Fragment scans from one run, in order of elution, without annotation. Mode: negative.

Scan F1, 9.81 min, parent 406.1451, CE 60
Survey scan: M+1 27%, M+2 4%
400.907 9
386.680 10
354.194 9
268.836 10
241.021 8
99.924 100
53.008 6

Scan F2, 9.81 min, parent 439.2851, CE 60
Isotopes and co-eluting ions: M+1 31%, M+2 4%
149.059 100
121.064 69
115.920 22
99.924 29
78.957 34

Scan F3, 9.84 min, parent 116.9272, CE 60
116.927 13
100.925 14
99.924 100

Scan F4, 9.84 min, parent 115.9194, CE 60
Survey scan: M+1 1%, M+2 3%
115.919 9
100.924 5
99.924 100

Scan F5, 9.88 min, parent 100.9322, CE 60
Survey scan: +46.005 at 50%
100.960 1
100.932 6
100.925 9
99.924 100

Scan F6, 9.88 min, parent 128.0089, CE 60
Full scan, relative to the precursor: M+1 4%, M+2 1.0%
115.127 19
106.606 19
92.343 100
73.845 19
54.196 17

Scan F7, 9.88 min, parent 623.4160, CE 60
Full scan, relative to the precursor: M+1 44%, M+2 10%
539.922 60
403.213 53
365.850 55
318.252 53
318.089 57
306.234 52
163.075 100
149.060 89
71.012 60
59.012 81

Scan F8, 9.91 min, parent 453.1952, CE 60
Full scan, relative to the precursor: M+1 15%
283.269 66
272.009 71
244.000 65
218.096 72
143.137 62
115.920 93
99.925 100

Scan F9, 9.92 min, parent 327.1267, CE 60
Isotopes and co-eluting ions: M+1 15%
206.762 5
116.927 100
115.920 17
100.932 7
99.924 94
88.039 10

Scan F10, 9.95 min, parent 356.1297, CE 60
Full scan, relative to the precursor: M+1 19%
105.989 6
99.924 100
72.923 5
61.987 12
60.074 5
58.922 5

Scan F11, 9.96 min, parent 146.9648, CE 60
87.924 3
61.987 100

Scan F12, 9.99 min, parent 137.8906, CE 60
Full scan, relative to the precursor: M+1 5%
137.891 13
108.133 8
100.925 16
99.925 100
93.033 55

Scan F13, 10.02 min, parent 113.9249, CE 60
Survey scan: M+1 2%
113.925 15
97.930 100

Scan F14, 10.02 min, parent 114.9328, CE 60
99.924 100
97.930 8

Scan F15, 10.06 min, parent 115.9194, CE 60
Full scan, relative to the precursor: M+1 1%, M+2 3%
115.919 8
100.925 6
99.924 100

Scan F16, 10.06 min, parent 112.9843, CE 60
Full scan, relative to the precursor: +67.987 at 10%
97.930 100

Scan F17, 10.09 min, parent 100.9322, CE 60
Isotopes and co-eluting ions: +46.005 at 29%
100.959 2
100.932 7
100.925 9
99.924 100

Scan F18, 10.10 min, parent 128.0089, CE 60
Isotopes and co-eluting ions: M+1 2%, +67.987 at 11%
99.925 64
92.344 100
89.865 50
78.181 78
62.901 44

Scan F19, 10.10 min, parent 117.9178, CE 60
117.918 3
101.929 3
101.923 16
100.925 45
99.924 100

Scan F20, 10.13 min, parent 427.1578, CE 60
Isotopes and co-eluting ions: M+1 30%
116.927 38
115.919 41
100.932 11
100.924 7
99.924 100

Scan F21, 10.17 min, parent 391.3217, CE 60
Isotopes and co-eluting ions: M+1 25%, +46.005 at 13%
273.771 57
153.858 45
152.100 49
81.033 100

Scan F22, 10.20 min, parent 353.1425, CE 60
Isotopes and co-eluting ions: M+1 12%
241.060 3
236.015 4
142.136 3
116.927 100
115.919 14
100.924 4
99.924 99
67.897 3

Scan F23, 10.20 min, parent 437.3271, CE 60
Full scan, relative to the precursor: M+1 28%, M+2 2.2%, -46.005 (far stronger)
317.291 21
222.002 17
116.927 100
99.924 44
68.896 15
53.988 15

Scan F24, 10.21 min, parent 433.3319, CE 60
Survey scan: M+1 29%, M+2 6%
328.107 100
169.118 83
134.866 87
70.968 79
53.057 78

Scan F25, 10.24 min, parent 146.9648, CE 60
87.924 3
61.987 100

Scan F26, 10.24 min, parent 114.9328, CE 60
99.924 100
97.930 8

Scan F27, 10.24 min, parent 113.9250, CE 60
113.925 14
97.930 100

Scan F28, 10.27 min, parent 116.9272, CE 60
116.927 11
100.924 16
99.924 100

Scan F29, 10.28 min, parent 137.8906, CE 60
137.890 8
101.923 22
100.924 28
99.924 100
93.033 26
87.046 4
68.942 4
65.038 4
57.960 4

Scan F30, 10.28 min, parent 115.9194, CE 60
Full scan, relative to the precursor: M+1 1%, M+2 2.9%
115.919 15
100.925 5
99.924 100

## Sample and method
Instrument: Thermo Q Exactive Orbitrap
Run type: pooled QC
Sample: material: Feces; chromatography: Reversed phase; ACQUITY UPLC HSS T3 (100 x 2.1mm, 1.8um); duration: 2 weeks
Title: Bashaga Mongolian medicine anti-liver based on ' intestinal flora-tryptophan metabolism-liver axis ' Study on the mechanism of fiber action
